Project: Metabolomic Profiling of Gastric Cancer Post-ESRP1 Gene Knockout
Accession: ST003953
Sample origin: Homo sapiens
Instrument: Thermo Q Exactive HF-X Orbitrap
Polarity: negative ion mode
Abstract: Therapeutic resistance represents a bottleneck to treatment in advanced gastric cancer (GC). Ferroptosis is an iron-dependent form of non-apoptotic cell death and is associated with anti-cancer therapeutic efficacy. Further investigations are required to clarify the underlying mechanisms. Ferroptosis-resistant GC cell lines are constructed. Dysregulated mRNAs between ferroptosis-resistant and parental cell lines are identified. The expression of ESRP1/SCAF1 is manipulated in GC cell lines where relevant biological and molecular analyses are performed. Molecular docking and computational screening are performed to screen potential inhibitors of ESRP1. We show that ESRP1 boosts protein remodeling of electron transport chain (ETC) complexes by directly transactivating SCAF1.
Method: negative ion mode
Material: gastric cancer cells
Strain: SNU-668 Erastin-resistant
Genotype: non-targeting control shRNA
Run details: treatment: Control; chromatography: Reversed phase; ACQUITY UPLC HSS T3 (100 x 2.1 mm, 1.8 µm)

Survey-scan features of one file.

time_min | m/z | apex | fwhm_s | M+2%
7.55 | 168.854 | 4.4e5 | 9 | -
7.55 | 254.828 | 4.1e5 | 6 | -
7.55 | 186.914 | 4.0e5 | 10 | -
7.55 | 214.850 | 3.8e5 | 7 | -
7.55 | 132.857 | 3.8e5 | 10 | -
7.56 | 136.891 | 3.4e6 | 12 | -
7.56 | 108.901 | 3.0e6 | 21 | -
7.56 | 132.867 | 2.5e6 | 12 | -
7.56 | 135.894 | 1.1e6 | 13 | -
7.56 | 240.789 | 8.6e5 | 6 | -
7.56 | 308.936 | 8.0e5 | 11 | -
7.56 | 286.765 | 8.0e5 | 8 | -
7.56 | 132.899 | 7.8e5 | 5 | -
7.56 | 152.883 | 5.2e5 | 19 | -
7.56 | 193.959 | 5.0e5 | 8 | -
7.56 | 238.792 | 4.1e5 | 9 | -
7.56 | 158.919 | 4.0e5 | 8 | -
7.56 | 394.901 | 3.5e5 | 11 | -
7.56 | 329.847 | 3.4e5 | 3 | -
7.57 | 156.895 | 1.5e6 | 12 | -
7.57 | 156.865 | 1.4e6 | 11 | -
7.57 | 151.873 | 9.6e5 | 11 | -
7.57 | 297.911 | 8.6e5 | 7 | -
7.57 | 160.805 | 7.4e5 | 10 | -
7.57 | 138.891 | 7.4e5 | 13 | -
7.57 | 242.786 | 6.5e5 | 10 | -
7.57 | 128.865 | 5.6e5 | 9 | -
7.57 | 140.887 | 5.5e5 | 9 | -
7.57 | 256.835 | 4.6e5 | 13 | -
7.57 | 201.796 | 3.5e5 | 6 | -
7.57 | 158.862 | 3.5e5 | 7 | -
7.57 | 233.927 | 3.2e5 | 17 | -
7.58 | 178.883 | 9.3e5 | 8 | -
7.58 | 186.931 | 3.3e5 | 6 | -
7.58 | 184.880 | 3.1e5 | 4 | -
7.58 | 212.853 | 3.1e5 | 7 | -
7.59 | 174.839 | 3.9e6 | 11 | -
7.59 | 134.864 | 1.5e6 | 12 | -
7.59 | 146.866 | 1.4e6 | 11 | -
7.59 | 176.885 | 8.7e5 | 8 | -
7.59 | 137.891 | 5.5e5 | 8 | -
7.59 | 148.863 | 4.8e5 | 9 | -
7.59 | 172.842 | 3.6e6 | 11 | -
7.59 | 176.836 | 1.5e6 | 10 | -
7.59 | 195.860 | 8.8e5 | 17 | -
7.59 | 173.842 | 6.2e5 | 11 | -
7.59 | 197.817 | 5.3e5 | 4 | -
7.59 | 329.785 | 4.0e5 | 5 | -
7.59 | 242.941 | 3.5e5 | 7 | -
7.60 | 154.868 | 2.1e6 | 12 | -
7.60 | 195.799 | 4.6e5 | 4 | -
7.61 | 152.871 | 6.2e5 | 12 | -
7.61 | 175.839 | 6.0e5 | 10 | -
7.61 | 209.892 | 3.3e5 | 10 | -
7.62 | 113.923 | 8.1e5 | 8 | -
7.62 | 162.801 | 6.8e5 | 9 | -
7.62 | 130.861 | 5.6e5 | 12 | -
7.62 | 159.981 | 3.4e5 | 2 | -
7.63 | 167.836 | 8.0e5 | 14 | -
7.63 | 171.831 | 5.3e5 | 13 | -
7.63 | 339.792 | 3.6e5 | 5 | -
7.63 | 130.917 | 3.9e5 | 9 | -
7.63 | 182.870 | 3.5e5 | 3 | -
7.64 | 380.905 | 3.9e5 | 9 | -
7.64 | 481.862 | 3.4e5 | 9 | -
7.64 | 405.926 | 3.4e5 | 7 | -
7.64 | 242.879 | 3.1e5 | 8 | -
7.65 | 132.922 | 3.4e5 | 9 | -
7.66 | 169.833 | 9.8e5 | 16 | -
7.66 | 207.908 | 3.3e5 | 8 | -
7.67 | 120.954 | 2.6e6 | 18 | -
7.67 | 197.860 | 1.1e6 | 16 | -
7.67 | 197.797 | 6.6e5 | 17 | -
7.67 | 195.800 | 5.6e5 | 16 | -
7.67 | 195.802 | 3.6e5 | 5 | -
7.67 | 385.869 | 3.1e5 | 6 | -
7.67 | 403.929 | 4.6e5 | 11 | -
7.67 | 150.886 | 4.5e5 | 13 | -
7.67 | 135.920 | 3.0e5 | 13 | -
7.69 | 111.019 | 1.7e6 | 27 | -
7.69 | 195.760 | 8.3e5 | 19 | -
7.69 | 168.849 | 4.4e5 | 11 | -
7.69 | 210.851 | 4.3e5 | 11 | -
7.70 | 379.909 | 4.8e5 | 5 | -
7.70 | 232.911 | 3.8e5 | 8 | -
7.72 | 222.882 | 3.2e5 | 7 | -
7.73 | 91.018 | 8.2e5 | 28 | -
7.74 | 96.959 | 2.5e6 | 7 | -
7.74 | 199.750 | 4.2e5 | 16 | -
7.74 | 197.818 | 5.4e5 | 4 | -
7.75 | 163.896 | 1.3e6 | 17 | -
7.75 | 170.846 | 5.8e5 | 16 | -
7.75 | 162.799 | 3.4e5 | 13 | -
7.75 | 199.815 | 2.9e5 | 18 | -
7.76 | 96.959 | 2.8e6 | 2 | -
7.76 | 197.857 | 1.0e6 | 21 | -
7.77 | 102.956 | 2.2e6 | 22 | -
7.79 | 195.821 | 3.4e5 | 12 | -
7.79 | 197.818 | 4.5e5 | 6 | -
7.79 | 150.953 | 2.8e5 | 12 | -
7.82 | 110.925 | 3.8e6 | 4 | -
7.82 | 112.985 | 2.8e6 | 13 | -
7.84 | 96.959 | 3.4e6 | 5 | -
7.86 | 165.894 | 4.4e5 | 15 | -
7.87 | 207.931 | 3.2e5 | 13 | -
7.87 | 96.959 | 3.8e6 | 2 | -
7.87 | 104.953 | 8.0e5 | 18 | -
7.89 | 80.974 | 3.8e6 | 4 | -
7.90 | 197.818 | 4.8e5 | 3 | -
7.90 | 173.925 | 2.9e5 | 14 | -
